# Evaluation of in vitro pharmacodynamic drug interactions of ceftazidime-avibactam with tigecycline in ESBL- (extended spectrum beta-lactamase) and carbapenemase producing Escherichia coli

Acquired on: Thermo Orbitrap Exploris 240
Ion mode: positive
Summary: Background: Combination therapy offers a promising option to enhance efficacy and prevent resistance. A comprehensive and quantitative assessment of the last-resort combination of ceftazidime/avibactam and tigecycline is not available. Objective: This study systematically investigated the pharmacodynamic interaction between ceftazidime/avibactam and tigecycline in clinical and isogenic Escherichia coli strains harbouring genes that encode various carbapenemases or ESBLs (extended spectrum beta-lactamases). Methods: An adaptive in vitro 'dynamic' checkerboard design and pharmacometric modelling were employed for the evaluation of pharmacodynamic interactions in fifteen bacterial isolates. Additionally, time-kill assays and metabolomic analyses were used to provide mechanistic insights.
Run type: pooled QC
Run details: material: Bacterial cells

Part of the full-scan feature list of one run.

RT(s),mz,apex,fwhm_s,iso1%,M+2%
283,267.1103,7.0e5,22,-,-
283,187.1439,3.4e6,14,-,-
283,288.1484,3.4e6,10,-,-
283,595.2752,1.1e6,9,-,-
283,266.1463,9.5e5,17,-,-
283,355.2337,8.4e5,10,-,-
284,370.1736,5.1e6,20,-,-
284,491.2859,5.0e6,18,30,-
284,166.0899,4.2e6,17,-,-
284,65.7851,2.3e6,16,-,-
284,526.2735,2.2e6,12,-,-
284,263.0793,1.8e6,19,-,-
284,263.1216,1.6e6,11,-,-
284,251.1364,1.5e6,17,-,-
284,166.0770,9.3e5,6,-,-
284,118.0650,6.8e5,16,-,-
284,255.1700,5.9e5,22,-,-
285,264.1359,6.3e6,14,-,-
285,103.0541,5.1e6,7,-,-
285,192.1017,5.1e6,17,-,-
285,166.0817,4.6e6,11,-,-
285,263.1974,2.2e6,12,-,-
285,263.1531,1.9e6,15,-,-
285,634.3071,1.3e6,19,-,-
286,131.0490,3.9e6,15,12,-
286,107.0490,1.3e6,15,-,-
286,120.0835,1.2e6,11,-,-
286,577.3416,6.8e5,19,-,-
287,149.0595,6.8e6,13,-,-
287,537.2548,2.5e6,18,34,-
287,190.0861,1.9e6,12,-,-
287,178.0861,1.0e6,14,-,-
287,517.3418,6.4e5,9,-,-
288,301.0946,4.3e6,12,13,-
288,285.1207,4.0e6,11,19,-
288,305.1736,3.8e6,9,11,-
288,126.1007,3.4e6,13,-,-
288,314.2071,2.8e6,28,-,-
288,481.2653,1.5e6,8,-,-
288,245.1282,1.0e6,14,-,-
288,581.3361,8.3e5,17,-,-
288,65.7845,8.2e5,15,-,-
288,452.2499,7.1e5,20,-,-
288,574.3227,5.9e5,7,-,-
289,525.2701,6.4e6,12,-,-
289,72.0806,2.2e6,9,-,-
289,105.0697,1.6e6,15,-,-
289,166.1160,1.2e6,6,-,-
289,513.2673,7.0e5,14,-,-
290,132.0980,2.8e6,6,-,-
290,263.1134,1.0e6,11,-,-
290,150.0628,8.7e5,13,-,-
290,468.2812,7.1e5,12,-,-
290,121.0776,6.9e5,13,-,-
290,586.3074,5.8e5,20,-,-
291,550.3228,5.9e6,15,27,-
291,576.3383,2.5e6,15,-,-
291,516.3384,2.4e6,16,-,-
291,268.1328,2.2e6,13,-,-
291,509.2390,2.1e6,8,29,-
291,263.1586,1.6e6,12,-,-
291,122.0962,1.4e6,17,-,-
291,263.1949,1.4e6,12,-,-
291,158.0963,1.3e6,11,-,-
291,632.3367,8.4e5,11,-,-
291,263.1613,7.5e5,7,-,-
291,285.0633,6.2e5,9,-,-
291,554.3175,5.9e5,14,-,-
292,247.1075,6.0e6,16,18,-
292,610.3548,3.2e6,17,56,-
292,408.2126,2.7e6,14,31,-
292,214.0861,1.6e6,9,-,-
292,352.1630,1.0e6,8,-,-
292,217.1334,5.9e5,16,-,-
295,144.1017,5.7e5,13,-,-
296,440.2135,9.0e5,19,-,-
296,371.2649,8.8e5,15,-,-
297,132.0922,9.5e5,6,-,-
297,288.1915,5.6e6,15,16,-
297,257.1739,4.6e6,8,15,-
297,503.2705,3.8e6,14,26,-
297,133.0987,3.2e6,8,-,-
297,326.1472,2.8e6,12,13,-
297,334.1757,2.5e6,24,-,-
297,197.1282,1.8e6,13,-,-
297,291.1335,1.8e6,8,-,-
297,310.1732,1.4e6,12,-,-
297,171.1126,1.1e6,17,-,-
297,642.3484,1.0e6,10,-,-
297,254.1494,8.6e5,6,-,-
297,612.3050,8.0e5,34,49,-
297,648.3107,7.6e5,15,-,-
297,186.1123,7.4e5,10,-,-
297,143.1177,7.4e5,15,-,-
297,388.1976,6.8e5,6,-,-
298,234.1486,4.7e6,26,-,-
298,228.4183,1.2e6,39,-,-
298,447.2018,9.0e5,7,-,-
298,64.0445,6.5e5,6,-,-
298,145.1334,6.0e5,13,-,-
